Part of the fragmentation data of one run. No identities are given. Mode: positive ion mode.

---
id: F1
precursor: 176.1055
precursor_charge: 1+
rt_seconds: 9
mzs: [135.0793,176.1057,134.0728,82.0532,88.0230,94.0540,108.0695,147.0824,95.0618,148.0851,93.0460,87.0455,121.1020,161.0842,83.0615,149.0975,136.0852,131.0349]
intensities: [100,89,42,42,23,20,20,17,15,12,9,9,7,6,6,6,6,5]

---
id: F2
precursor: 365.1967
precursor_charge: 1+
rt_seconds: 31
mzs: [195.1226,240.1803,246.9899,203.0525,89.0602,196.1262,241.1846,325.0097,239.1529,133.0876,234.1011,174.9709,240.1573,185.0445,167.0725,297.0130,85.0297,258.9929]
intensities: [100,83,26,23,12,12,12,11,10,10,10,10,10,9,9,8,8,7]

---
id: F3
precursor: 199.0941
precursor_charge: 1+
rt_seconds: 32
mzs: [199.0968,154.0861,95.0497,99.0445,139.0754,129.0660,182.0836,128.9507,135.0805,131.9741,137.0599,173.0142,155.0701,181.0873,191.0226,126.0916,85.0291,93.0703]
intensities: [100,46,43,35,34,34,33,26,25,25,24,24,23,23,22,21,21,21]

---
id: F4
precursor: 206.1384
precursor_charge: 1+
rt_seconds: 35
mzs: [76.0763,206.1415,102.0554,188.1281,171.0652,87.0447,170.1177,125.0598,120.0810,88.0399,81.0704,95.0497,115.0392,147.0438,143.0702,189.0781,161.0594,85.0653]
intensities: [100,89,62,48,31,23,21,20,19,14,13,12,12,10,10,10,9,8]

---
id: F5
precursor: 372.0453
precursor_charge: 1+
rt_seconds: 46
mzs: [267.0571,349.0295,249.0465,367.0402,285.0679,268.0602,267.0291,203.0953,250.0540,117.0188,350.0340,89.0612,351.0323,267.0166,265.0233,133.0873,269.0583,331.0240]
intensities: [100,55,52,26,24,11,7,6,6,5,5,5,5,5,4,4,4,3]

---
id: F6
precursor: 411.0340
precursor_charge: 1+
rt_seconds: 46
mzs: [265.0189,370.0073,388.0188,283.0291,222.9723,306.0458,266.0218,390.0186,113.9639,288.0400,371.0094,220.9440,267.0612,365.0017,247.0120,267.0176,240.9828,389.0247]
intensities: [100,39,34,30,22,21,16,15,15,10,9,9,9,8,8,8,7,7]

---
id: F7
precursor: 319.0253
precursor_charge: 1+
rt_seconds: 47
mzs: [319.0253,259.1150,237.0566,303.1449,141.0562,142.9404,260.1210,89.0609,267.8862,86.0975,177.0926,116.0717,125.0248,86.0606,157.0506,267.1260,155.0716,88.0404]
intensities: [100,35,9,8,7,6,3,2,2,2,2,2,2,2,2,2,2,2]

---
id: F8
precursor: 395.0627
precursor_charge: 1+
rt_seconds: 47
mzs: [267.0571,349.0294,249.0465,367.0405,285.0678,268.0602,350.0386,250.0490,203.0983,351.0276,331.0243,269.0581,372.0468,369.0354,373.0088,291.0375,267.0179,231.0395]
intensities: [100,67,60,32,22,11,7,6,6,6,5,4,4,4,4,4,3,3]

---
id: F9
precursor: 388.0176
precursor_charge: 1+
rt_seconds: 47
mzs: [265.0188,370.0073,283.0295,388.0205,113.9641,222.9754,306.0463,267.0612,349.0351,266.0250,367.0470,240.9846,249.0488,86.0978,288.0374,371.0122,372.0486,267.0187]
intensities: [100,37,32,29,21,20,20,19,14,13,11,9,6,5,5,5,5,5]

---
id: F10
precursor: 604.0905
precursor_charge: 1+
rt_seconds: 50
mzs: [267.0572,349.0298,249.0466,367.0400,297.0431,285.0672,459.0662,477.0771,587.0626,203.0226,350.0385,377.0995,221.0364,268.0647,250.0541,331.0240,368.0481,348.9908]
intensities: [100,76,55,40,35,29,22,16,13,12,8,8,7,6,6,5,4,3]

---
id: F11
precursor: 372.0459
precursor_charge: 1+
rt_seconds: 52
mzs: [267.0570,249.0465,349.0295,367.0402,285.0677,268.0601,117.0184,350.0330,203.0956,351.0261,250.0500,267.0293,267.0170,89.0602,133.0858,269.0590,368.0490,231.0404]
intensities: [100,60,57,30,22,11,9,7,7,7,6,6,5,4,4,4,4,4]

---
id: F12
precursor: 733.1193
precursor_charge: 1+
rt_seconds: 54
mzs: [459.0662,267.0570,203.0225,477.0770,221.0365,349.0302,249.0505,377.0954,395.1107,460.0786,367.0461,478.0870,285.0717,605.0791,185.0133,268.0626,461.0712,479.0801]
intensities: [100,83,74,73,49,45,39,39,20,19,16,15,14,13,9,8,6,5]

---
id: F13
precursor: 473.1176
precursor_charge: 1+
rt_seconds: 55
mzs: [473.1183,267.0571,265.0190,391.1455,217.0746,249.0462,373.1362,439.0173,457.0288,199.0641,285.0674,143.1065,430.0421,283.0289,455.1075,297.0302,392.1493,111.0454]
intensities: [100,61,56,48,46,34,32,27,27,21,21,17,15,14,14,14,13,12]

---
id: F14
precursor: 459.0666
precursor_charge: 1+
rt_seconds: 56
mzs: [267.0572,203.0226,249.0466,221.0332,459.0661,349.0292,377.0937,285.0678,395.1036,268.0606,367.0398,185.0122,203.0979,359.0880,204.0284,250.0523,269.0572,231.0382]
intensities: [100,71,62,46,40,32,25,23,18,14,14,13,8,7,6,5,3,3]

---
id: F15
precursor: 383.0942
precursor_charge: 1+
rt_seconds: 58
mzs: [383.0943,305.1573,185.0421,221.0451,184.0760,104.1085,133.0872,252.0776,230.8231,87.0452,101.1272,85.0299,195.8442,209.0087,104.9207]
intensities: [100,15,13,11,8,4,3,3,2,2,2,2,2,2,2]

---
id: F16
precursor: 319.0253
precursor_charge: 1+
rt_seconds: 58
mzs: [319.0255,303.1418,259.1150,237.0570,142.9400,116.0716,89.0607,139.0405,239.1306,99.0450,86.0975,203.0257,109.0660,123.0447,260.1212,87.0450,137.0617,200.0499]
intensities: [100,29,18,7,3,3,3,2,2,2,2,2,2,2,2,2,2,2]

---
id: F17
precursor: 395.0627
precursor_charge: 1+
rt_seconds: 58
mzs: [267.0572,349.0295,249.0466,367.0393,285.0674,350.0323,268.0605,231.0405,291.0421,351.0346,250.0537,203.0982,269.0585,368.0504,331.0255,348.9906,369.0442,373.0136]
intensities: [100,67,61,30,23,10,9,5,5,5,5,5,4,4,4,3,2,2]

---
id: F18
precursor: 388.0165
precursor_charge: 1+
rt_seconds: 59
mzs: [265.0195,283.0339,370.0137,388.0211,267.0604,266.0232,222.9742,306.9395,86.0974,113.9650,229.0954,306.0512,247.0125,217.0764,367.0463,199.0653,89.0607,371.0879]
intensities: [100,28,23,21,14,12,11,11,10,8,8,8,7,7,7,7,6,6]

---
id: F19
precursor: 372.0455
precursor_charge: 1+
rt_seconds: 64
mzs: [267.0570,349.0302,249.0467,367.0403,285.0668,268.0597,344.9958,89.0609,117.0199,203.0979,114.0927,250.0526,133.0871,267.0300,351.0323,269.0580,331.0221,350.0362]
intensities: [100,68,57,35,23,15,14,13,10,9,9,8,8,7,4,4,4,3]

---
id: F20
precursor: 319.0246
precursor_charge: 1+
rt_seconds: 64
mzs: [303.1412,259.1152,319.0254,260.1227,139.0396,237.0565,86.0974]
intensities: [100,39,30,3,3,2,2]

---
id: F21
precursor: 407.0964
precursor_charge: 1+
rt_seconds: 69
mzs: [407.0956,283.1750,287.1461,89.0611,328.2333,303.0915,133.0860,151.0388,167.0705,327.1440,142.9404,177.1145,288.1543,239.0890,283.1472,120.0820,304.0944,181.0510]
intensities: [100,22,16,8,7,7,7,5,4,4,3,3,3,2,1,1,1,1]

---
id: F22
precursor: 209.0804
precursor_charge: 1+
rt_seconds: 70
mzs: [109.1015,89.0602,103.0757,209.0830,149.0599,151.0754,136.0756,121.0650,109.0651,133.0858,149.0959,127.1122,99.0445,164.0703,95.0496,107.0858,87.0445,123.0807]
intensities: [100,92,73,73,48,46,41,41,40,30,26,26,25,25,24,23,23,22]

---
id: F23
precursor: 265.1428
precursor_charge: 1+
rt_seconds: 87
mzs: [175.0754,135.0804,175.1118,99.0445,203.1065,119.0858,161.0959,187.1118,247.1329,147.0805,201.1276,159.0805,159.1168,165.0910,89.0603,121.0650,229.1228,109.0652]
intensities: [100,79,67,62,59,58,54,54,53,52,51,49,49,48,46,45,44,42]

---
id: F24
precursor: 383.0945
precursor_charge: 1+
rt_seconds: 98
mzs: [383.0940,252.1380,139.0406,89.0611,171.1035,233.0455,344.0042,215.0340,246.9951,234.1268,137.0607,102.1290,103.0400,249.0786,87.0451,183.1157,133.0874,181.0509]
intensities: [100,14,9,7,7,7,7,6,5,4,3,3,3,3,3,3,3,3]

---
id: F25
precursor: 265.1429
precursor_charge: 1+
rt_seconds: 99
mzs: [103.0394,193.0858,139.0389,89.0603,175.0755,99.0445,135.0805,247.1326,119.0859,145.1011,203.1065,95.0496,187.1116,105.0703,109.0652,159.1165,161.0961,175.1143]
intensities: [100,77,71,63,57,54,52,47,47,45,44,44,42,39,39,38,37,37]

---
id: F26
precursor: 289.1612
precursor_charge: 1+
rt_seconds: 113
mzs: [289.1615,139.0389,123.0441,156.1382,147.0440,165.0545,207.0647,161.0592,135.0439,179.0702,151.0386,163.0387,109.0648,237.1115,95.0497,114.0913,133.1013,86.0606]
intensities: [100,20,12,5,4,3,2,1,1,1,1,1,1,1,1,1,1,1]

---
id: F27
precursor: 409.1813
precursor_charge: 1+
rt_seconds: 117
mzs: [391.1937,278.1613,392.1975,368.2272,89.0602,87.0452,184.0759]
intensities: [100,24,22,7,7,5,5]

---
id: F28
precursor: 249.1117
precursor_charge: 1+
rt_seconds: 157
mzs: [249.1155,159.0804,109.0651,133.1012,99.0445,187.0753,145.1013,131.0856,173.0960,233.1170,123.0807,191.1066,135.0805,189.0910,142.0778,187.1115,93.0704,215.1068]
intensities: [100,26,20,20,20,20,19,18,18,18,17,16,16,15,15,15,14,12]

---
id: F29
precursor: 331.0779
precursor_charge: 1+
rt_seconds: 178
mzs: [285.0452,308.0610,303.0556,265.0189,287.0829,228.9826,269.0727,326.0717,309.0634,286.0479,113.9625,263.0035,222.9722,304.0582,290.0500,310.0605,89.0588,305.0553]
intensities: [100,81,63,39,30,17,16,15,14,13,12,9,9,9,7,7,7,7]

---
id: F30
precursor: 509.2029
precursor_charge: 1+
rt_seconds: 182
mzs: [287.0834,269.0728,463.1703,288.0865,445.1599,305.0939,251.0619,464.1742,89.0602,270.0757,289.0799,133.0860,103.0393,181.0494,465.1679,427.1473,446.1635,481.1823]
intensities: [100,50,31,11,11,9,8,8,6,6,4,4,3,3,3,3,3,3]

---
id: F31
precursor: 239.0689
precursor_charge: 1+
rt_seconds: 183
mzs: [239.0687,121.1015,123.0807,89.0603,221.1175,99.0445,109.0651,81.0705,95.0496,95.0860,93.0703,139.1116,111.0808,107.0860,153.0910,133.1012,111.0444,175.1120]
intensities: [100,20,19,19,19,19,18,18,18,16,15,15,14,14,14,14,14,13]

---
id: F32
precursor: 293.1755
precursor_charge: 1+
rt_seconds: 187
mzs: [99.0445,107.0859,125.0962,95.0860,123.0807,93.0704,127.1119,125.0600,209.1172,81.0705,109.0652,149.0960,121.1014,293.1788,119.0858,135.0805,133.1013,105.0702]
intensities: [100,83,80,78,68,67,61,60,58,58,52,51,51,51,51,48,47,46]

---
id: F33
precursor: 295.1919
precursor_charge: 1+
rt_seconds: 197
mzs: [149.1325,209.1171,107.0859,109.0651,93.0704,99.0445,125.0598,115.0392,111.0807,99.0809,125.0963,97.0289,129.0675,121.1015,133.0648,95.0860,81.0705,153.0910]
intensities: [100,75,70,70,66,58,56,55,55,51,51,49,49,48,47,46,44,42]

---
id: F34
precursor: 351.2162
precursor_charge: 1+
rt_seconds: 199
mzs: [351.2141,153.0910,99.0445,211.1325,193.1223,109.0652,125.0962,135.0805,123.0806,93.0703,107.0859,133.1012,183.1019,333.2045,167.1067,149.0962,95.0861,165.0910]
intensities: [100,16,15,11,8,7,6,6,6,6,6,5,5,5,5,5,5,4]

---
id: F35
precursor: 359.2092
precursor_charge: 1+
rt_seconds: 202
mzs: [99.0445,83.0861,143.0720,125.0962,107.0858,359.2104,93.0703,167.0703,95.0860,86.0606,109.0651,181.0495,81.0704,111.0808,149.0596,135.0804,79.0548,97.0652]
intensities: [100,93,91,85,83,76,74,71,70,67,66,64,64,64,62,59,53,53]

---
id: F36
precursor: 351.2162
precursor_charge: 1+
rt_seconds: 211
mzs: [351.2142,99.0445,293.1740,183.1017,209.1167,107.0860,149.0961,333.2116,123.0806,125.0962,95.0860,109.0651,93.0703,135.0804,165.0910,81.0704,101.0600,95.0496]
intensities: [100,28,25,23,21,21,19,19,18,18,17,16,16,15,15,14,14,13]

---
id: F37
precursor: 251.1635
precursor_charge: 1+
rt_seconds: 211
mzs: [251.1662,93.0704,125.0962,133.1012,107.0859,99.0445,123.0806,175.1118,109.0652,233.1537,151.1117,105.0703,95.0860,85.0653,109.1016,81.0704,145.1011,119.0857]
intensities: [100,31,28,28,25,24,24,22,21,20,20,20,19,17,17,17,17,16]

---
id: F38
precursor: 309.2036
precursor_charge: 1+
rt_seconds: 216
mzs: [99.0445,123.0806,291.1999,107.0859,93.0704,125.0963,95.0859,109.0652,81.0705,163.1117,137.0596,143.1196,121.1013,119.0858,107.0495,109.1015,133.0649,127.0754]
intensities: [100,81,73,72,64,60,60,58,58,57,57,55,53,51,50,49,47,47]

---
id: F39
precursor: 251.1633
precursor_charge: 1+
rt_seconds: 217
mzs: [251.1623,93.0704,133.1013,169.1222,151.1118,123.0806,233.1533,85.0653,125.0963,107.0859,175.1118,109.0651,111.0807,95.0860,105.0703,135.0806,99.0445,81.0705]
intensities: [100,36,34,28,26,25,21,21,19,18,16,15,14,14,13,13,12,11]

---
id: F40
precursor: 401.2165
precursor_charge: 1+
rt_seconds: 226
mzs: [83.0861,125.0963,97.1016,401.2147,175.0965,189.1121,111.0808,227.1276,213.1120,157.0859,107.0859,135.0805,129.0912,93.0704,167.0703,383.2052,139.0753,171.1015]
intensities: [100,76,64,64,59,56,51,35,29,22,20,11,11,10,10,10,10,9]

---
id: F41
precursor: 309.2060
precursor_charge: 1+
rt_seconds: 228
mzs: [291.2003,107.0859,99.0445,125.0963,123.0807,109.1015,309.2095,121.1014,127.1118,93.0703,95.0860,81.0705,99.0809,109.0651,205.1223,163.1117,119.0857,133.1013]
intensities: [100,93,88,86,84,74,72,67,67,67,65,65,62,61,54,52,52,50]

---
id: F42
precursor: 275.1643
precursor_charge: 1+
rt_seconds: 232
mzs: [275.1682,135.0805,107.0859,93.0703,173.0961,105.0703,131.0856,191.1066,83.0497,121.0650,145.1011,149.0961,95.0860,119.0858,133.1012,81.0704,121.1013,109.1015]
intensities: [100,58,50,48,41,39,39,38,37,37,36,35,34,34,33,30,28,27]

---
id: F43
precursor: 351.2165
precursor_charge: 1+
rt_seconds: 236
mzs: [351.2200,107.0858,99.0445,95.0860,89.0602,149.0962,125.0962,93.0704,121.1015,81.0705,123.0806,109.0651,209.1200,95.0495,119.0857,83.0862,133.1013,165.0907]
intensities: [100,42,39,38,33,30,29,29,28,28,27,26,23,23,22,21,20,20]

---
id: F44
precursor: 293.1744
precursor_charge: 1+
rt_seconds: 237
mzs: [293.1778,99.0445,95.0860,107.0860,93.0704,123.0806,81.0705,119.0858,99.0809,133.1012,109.1015,149.0961,105.0701,95.0497,125.0964,109.0651,275.2047,147.1169]
intensities: [100,77,75,62,60,54,52,51,48,48,48,46,46,46,45,44,44,44]

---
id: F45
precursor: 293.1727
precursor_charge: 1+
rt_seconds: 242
mzs: [107.0859,95.0860,99.0445,149.0961,121.1014,123.0807,81.0705,93.0705,109.0651,109.1015,99.0809,133.1013,119.0858,151.1117,147.1170,125.0962,95.0496,105.0703]
intensities: [100,100,93,87,78,78,78,77,70,69,68,66,65,64,64,61,53,52]

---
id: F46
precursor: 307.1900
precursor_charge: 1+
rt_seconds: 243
mzs: [307.1938,291.2003,289.1842,95.0860,81.0705,99.0445,123.0807,99.0809,109.0651,107.0859,93.0704,119.0856,121.0664,273.1891,149.0960,95.0497,135.0806,151.1117]
intensities: [100,90,73,66,61,58,58,57,57,56,53,45,45,45,44,44,42,42]

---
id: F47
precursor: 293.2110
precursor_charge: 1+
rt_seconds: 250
mzs: [151.1119,95.0497,107.0859,95.0860,93.0704,81.0705,99.0809,123.0807,109.1015,121.1014,127.1120,133.1013,105.0703,99.0445,165.1275,275.2049,119.0857,277.2208]
intensities: [100,84,83,82,80,70,60,56,56,55,54,53,53,53,50,49,49,48]

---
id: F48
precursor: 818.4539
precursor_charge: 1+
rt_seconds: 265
mzs: [299.1276,89.0612,133.0878,135.0823,300.1308,177.1122,87.0456,343.1533,121.0666,161.0986,136.0859,107.0508,131.0719,299.0801,95.0507,95.0873,109.1030,239.1221]
intensities: [100,61,39,39,18,10,10,7,5,4,4,4,3,3,3,3,3,3]

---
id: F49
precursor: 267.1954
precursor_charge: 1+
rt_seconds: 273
mzs: [249.1846,81.0705,121.1014,95.0860,107.0859,93.0704,147.1168,109.1015,119.0858,95.0496,123.1169,221.1895,79.0548,251.2006,105.0702,135.1169,133.1012,109.0651]
intensities: [100,87,85,78,60,54,52,49,45,41,41,41,38,37,36,36,35,31]

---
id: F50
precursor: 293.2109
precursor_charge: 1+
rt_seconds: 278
mzs: [95.0860,81.0704,275.2003,107.0858,93.0703,151.1117,121.1013,109.1014,149.0960,133.1012,119.0857,195.1015,277.2203,125.0963,95.0495,277.1841,123.0806,99.0809]
intensities: [100,99,98,90,84,84,71,70,70,69,63,61,61,58,58,56,53,51]

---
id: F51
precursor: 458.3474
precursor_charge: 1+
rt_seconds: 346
mzs: [458.3531,89.0602,315.1800,121.0650,133.0860,165.0910,85.1017,441.3204,209.1173,316.1836,291.2312,247.2054,177.1124,147.0804,93.0704,442.3239,122.0683,166.0946]
intensities: [100,75,68,56,52,39,21,21,17,15,14,12,10,8,8,7,7,5]

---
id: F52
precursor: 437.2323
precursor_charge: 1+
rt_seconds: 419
mzs: [437.2313,89.0602,133.0877,239.1520,87.0451,95.0866,85.0772,266.8045,298.9091,76.9160,288.8948,107.9188,327.7375,267.7349]
intensities: [100,14,7,6,3,2,2,2,2,1,1,1,1,1]

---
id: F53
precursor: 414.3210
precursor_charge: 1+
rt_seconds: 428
mzs: [271.1535,121.0663,89.0603,133.0875,165.0909,85.1023,272.1609,119.0869,209.1182,327.2310,148.9897,397.2996,87.0451,135.1189,275.2335,201.0563,216.0021,225.1281]
intensities: [100,66,59,40,40,24,23,20,13,10,7,7,5,5,5,5,5,5]

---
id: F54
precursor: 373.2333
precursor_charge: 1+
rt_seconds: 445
mzs: [327.2266,90.9772,373.2368,328.2290,327.1914,89.0248,368.7784,135.9690,269.8832]
intensities: [100,66,29,23,7,4,3,3,3]

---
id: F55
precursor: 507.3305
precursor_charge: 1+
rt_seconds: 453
mzs: [507.3294,327.2264,373.2325,90.9772,112.0881,89.0609,155.0688,375.6795,125.9472,325.2184,385.0861,264.0936,391.8616,250.0835]
intensities: [100,14,12,11,2,2,2,1,1,1,1,1,1,1]

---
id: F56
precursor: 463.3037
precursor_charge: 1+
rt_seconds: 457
mzs: [463.3029,90.9772,158.9659,144.0241,110.0722,143.0398,377.1972,409.6618,282.8880,226.9537,199.0950,310.1167,455.0702,207.9386,87.0454,86.9937,79.0325,125.8391]
intensities: [100,12,6,2,2,2,1,1,1,1,1,1,1,1,1,1,1,1]

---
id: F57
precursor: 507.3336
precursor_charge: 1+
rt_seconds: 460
mzs: [507.3291,373.2318,327.2278,90.9773,89.0607,155.0695,112.0885,422.8060,85.0773,176.2195,233.9419,128.1222]
intensities: [100,17,15,11,3,2,2,2,2,2,2,1]

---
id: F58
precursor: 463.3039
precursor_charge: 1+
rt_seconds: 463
mzs: [463.3029,90.9772,158.9638,143.0403,226.9538,89.0607,133.0876,264.8738,383.3183,337.1657,358.3792,111.0423,199.0970,79.0253]
intensities: [100,13,7,4,2,2,1,1,1,1,1,1,1,1]

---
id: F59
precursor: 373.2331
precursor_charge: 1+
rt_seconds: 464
mzs: [327.2266,90.9772,373.2345,328.2352,89.0607,80.9489,229.8091,158.9657,159.1475,186.0134,208.9936,169.8412,133.0875,98.0022,167.0688]
intensities: [100,73,31,18,6,5,4,4,3,3,3,3,3,3,3]

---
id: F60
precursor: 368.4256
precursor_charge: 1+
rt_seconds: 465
mzs: [368.4250,90.9771,158.9659,184.8911,107.9683,96.9231,80.9491,85.0769,327.2335,164.9214,324.3323,185.8917,153.1167,186.9126,232.9098,270.0206,238.7599]
intensities: [100,9,4,4,4,2,2,1,1,1,1,1,1,1,1,1,1]

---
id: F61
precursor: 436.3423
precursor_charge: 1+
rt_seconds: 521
mzs: [149.0234,167.0359,150.0281,131.0515,106.8933,155.8009,131.0319]
intensities: [100,19,13,3,3,3,3]

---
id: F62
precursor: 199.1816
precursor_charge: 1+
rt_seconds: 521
mzs: [128.9509,146.9614,158.9634,135.9453,199.1808,140.0468,194.9437,100.0761,155.9749,153.9580,88.9688,177.9562,125.9625,95.0505,131.9759,114.9730,90.9490,176.9842]
intensities: [100,84,38,35,33,28,27,25,21,21,17,16,14,12,11,10,9,9]

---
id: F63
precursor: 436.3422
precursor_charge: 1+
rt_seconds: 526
mzs: [149.0232,167.0359,150.0281,201.1631,162.1181]
intensities: [100,17,12,3,3]

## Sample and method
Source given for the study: environmental samples
Acquired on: Q Exactive
Preparation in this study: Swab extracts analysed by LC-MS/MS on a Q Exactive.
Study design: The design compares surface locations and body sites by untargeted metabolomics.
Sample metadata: area: back; material: car surface swab
Study: MS Human habitat Group 3
